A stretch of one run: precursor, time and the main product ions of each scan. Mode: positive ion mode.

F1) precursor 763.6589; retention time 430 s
Intense (> 33 %): 184.074
Moderate (8–33 %): 185.077, 761.183
Faint (≤ 8 %): 125.001

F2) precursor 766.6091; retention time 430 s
Intense (> 33 %): 766.612
Moderate (8–33 %): 184.075, 581.543, 185.077
Faint (≤ 8 %): 763.609, 186.079, 580.540, 579.538, 511.362, 625.548, 187.079, 187.088, 625.524, 625.571, 124.998, 574.520, 188.079

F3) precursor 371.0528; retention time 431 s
Intense (> 33 %): 355.069, 266.999, 371.055
Moderate (8–33 %): 195.036, 250.966, 116.968, 281.051, 310.998, 285.010
Faint (≤ 8 %): 265.019, 73.047, 267.019, 149.047, 329.004, 248.989, 293.005, 268.959, 248.999, 73.057

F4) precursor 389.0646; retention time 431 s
Intense (> 33 %): 195.036, 116.969
Moderate (8–33 %): 371.055
Faint (≤ 8 %): 389.066, 134.978, 152.989

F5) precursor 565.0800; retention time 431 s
Intense (> 33 %): 371.054
Moderate (8–33 %): 195.036, 310.994, 329.009
Faint (≤ 8 %): 116.968, 268.954, 353.048

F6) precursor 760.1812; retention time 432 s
Intense (> 33 %): 184.074
Moderate (8–33 %): 355.085, 507.371, 506.358, 429.097

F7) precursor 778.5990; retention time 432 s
Intense (> 33 %): 637.556, 389.306
Moderate (8–33 %): 390.278
Faint (≤ 8 %): 579.535, 720.550, 760.570, 387.290

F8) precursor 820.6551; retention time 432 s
Intense (> 33 %): 762.603
Moderate (8–33 %): 184.073
Faint (≤ 8 %): 761.541, 760.537, 760.508, 679.582, 601.525

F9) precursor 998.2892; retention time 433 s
Intense (> 33 %): 998.291, 371.103, 355.071
Moderate (8–33 %): 429.090, 445.121, 963.253, 503.109, 341.019, 281.052
Faint (≤ 8 %): 267.000, 519.139, 297.082, 223.064, 415.038, 221.085, 995.118, 741.195, 947.222, 725.162, 207.032, 593.162, 147.065, 838.630, 295.104, 359.030, 577.127

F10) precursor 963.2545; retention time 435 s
Intense (> 33 %): 184.075
Moderate (8–33 %): 963.267, 429.089, 281.051, 811.684, 503.107, 125.002, 341.026, 355.068
Faint (≤ 8 %): 811.659, 503.136, 725.172, 295.104, 610.604, 280.172, 811.594, 752.534, 299.068, 628.551

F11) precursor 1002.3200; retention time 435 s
Intense (> 33 %): 967.251, 357.068, 373.101, 355.072, 431.091, 371.101, 447.117, 356.071, 372.102
Moderate (8–33 %): 429.088, 281.052, 432.088, 445.121, 358.072, 430.091, 506.107, 374.099, 446.117, 343.019, 341.017, 342.019, 283.049, 505.106, 507.100, 448.120, 359.065, 503.115, 282.052, 521.137, 375.096, 433.089, 504.112, 449.116, 345.017, 299.080
Faint (≤ 8 %): 297.085

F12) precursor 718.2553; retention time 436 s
Intense (> 33 %): 337.276, 579.542
Moderate (8–33 %): 599.498, 263.243, 175.152
Faint (≤ 8 %): 135.116, 245.228, 147.121, 177.169

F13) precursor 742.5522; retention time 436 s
Intense (> 33 %): 601.516, 699.493, 579.537, 164.008
Moderate (8–33 %): 120.967
Faint (≤ 8 %): 429.237, 740.196, 619.532

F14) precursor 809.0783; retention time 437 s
Intense (> 33 %): 749.566, 184.076, 624.566
Moderate (8–33 %): 579.530, 625.567, 601.516, 774.568, 751.532, 164.011, 784.589, 748.573, 699.513
Faint (≤ 8 %): 120.968, 86.115

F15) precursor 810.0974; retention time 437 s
Intense (> 33 %): 616.175
Moderate (8–33 %): 184.074, 557.171
Faint (≤ 8 %): 807.650, 625.574, 750.556, 615.994, 146.984, 579.528

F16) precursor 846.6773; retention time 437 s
Intense (> 33 %): 788.615
Moderate (8–33 %): 184.073

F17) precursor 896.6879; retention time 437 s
Intense (> 33 %): 838.633, 811.601
Moderate (8–33 %): 896.681, 184.073
Faint (≤ 8 %): 752.528, 628.538

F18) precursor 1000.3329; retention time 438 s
Intense (> 33 %): 355.071, 371.102, 965.248, 431.089, 429.089, 357.069, 445.119, 372.103, 373.099, 356.071, 447.122, 430.089, 281.052
Moderate (8–33 %): 341.019, 446.124, 505.110, 503.107, 504.112, 343.014, 342.017, 267.000, 282.053, 521.136, 519.139, 283.050, 297.081
Faint (≤ 8 %): 221.086, 223.065, 147.066, 415.040, 267.998, 389.109, 997.112, 788.609, 949.243, 727.166

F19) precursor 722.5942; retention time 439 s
Intense (> 33 %): 581.542
Moderate (8–33 %): 580.538, 579.532

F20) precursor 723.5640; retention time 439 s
Intense (> 33 %): 582.545, 723.564
Moderate (8–33 %): 581.544, 580.541
Faint (≤ 8 %): 579.530

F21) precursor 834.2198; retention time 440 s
Intense (> 33 %): 834.221, 371.102, 355.071
Moderate (8–33 %): 445.122, 429.089, 281.052
Faint (≤ 8 %): 341.017, 774.584, 267.000, 223.064, 650.586, 297.084, 447.101, 207.031, 503.108, 299.065, 369.917

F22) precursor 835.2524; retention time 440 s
Intense (> 33 %): 371.101, 372.102, 355.071, 356.071, 446.121, 445.122
Moderate (8–33 %): 429.090, 430.088, 281.051, 341.017, 267.001, 223.063, 282.053, 342.021
Faint (≤ 8 %): 297.084, 207.031, 833.651, 447.101, 267.997, 832.556, 651.589, 448.100, 504.098, 224.066, 208.033, 775.572, 522.122, 373.076, 298.080, 504.118, 810.598, 360.027

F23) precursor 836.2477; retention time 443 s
Intense (> 33 %): 371.103, 355.071, 373.103, 357.068, 447.117, 356.072, 372.102, 431.090
Moderate (8–33 %): 429.090, 445.119, 281.052, 223.065, 341.019, 283.051, 343.018, 446.122, 184.072, 266.997, 268.999, 430.098, 282.051, 299.073
Faint (≤ 8 %): 342.026, 449.094, 207.033, 297.084, 357.102, 777.533, 341.045, 267.998, 147.068, 225.070, 301.058, 810.571, 810.606, 653.549

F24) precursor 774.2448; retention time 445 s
Intense (> 33 %): 184.074, 774.256
Moderate (8–33 %): 445.116, 341.023, 371.100, 756.629
Faint (≤ 8 %): 355.073, 281.051, 772.253, 755.644, 355.089, 297.081, 125.000, 294.164

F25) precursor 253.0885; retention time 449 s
Intense (> 33 %): 195.036, 116.969, 59.064
Moderate (8–33 %): 253.089
Faint (≤ 8 %): 134.979, 88.939, 152.988, 114.952

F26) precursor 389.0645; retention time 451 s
Intense (> 33 %): 195.036, 116.969
Moderate (8–33 %): 371.055
Faint (≤ 8 %): 389.066, 134.979, 152.989

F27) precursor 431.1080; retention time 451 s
Intense (> 33 %): 237.083, 195.036
Moderate (8–33 %): 116.969
Faint (≤ 8 %): 134.981, 152.990

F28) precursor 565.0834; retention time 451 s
Intense (> 33 %): 371.055
Moderate (8–33 %): 195.037, 329.008, 565.087
Faint (≤ 8 %): 310.997, 353.046, 268.948, 116.969

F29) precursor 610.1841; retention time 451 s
Intense (> 33 %): 610.185, 355.070
Moderate (8–33 %): 267.001, 281.052
Faint (≤ 8 %): 221.085, 400.982, 577.131, 415.036, 147.065, 326.967, 489.049, 608.275, 73.049, 371.098, 207.030, 593.149

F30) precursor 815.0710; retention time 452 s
Intense (> 33 %): 621.041, 603.032, 797.058, 815.073, 427.012
Moderate (8–33 %): 184.073
Faint (≤ 8 %): 324.906, 445.022

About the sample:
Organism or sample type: Rattus norvegicus
Sample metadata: method: QTOF positive mode; material: plasma
Study: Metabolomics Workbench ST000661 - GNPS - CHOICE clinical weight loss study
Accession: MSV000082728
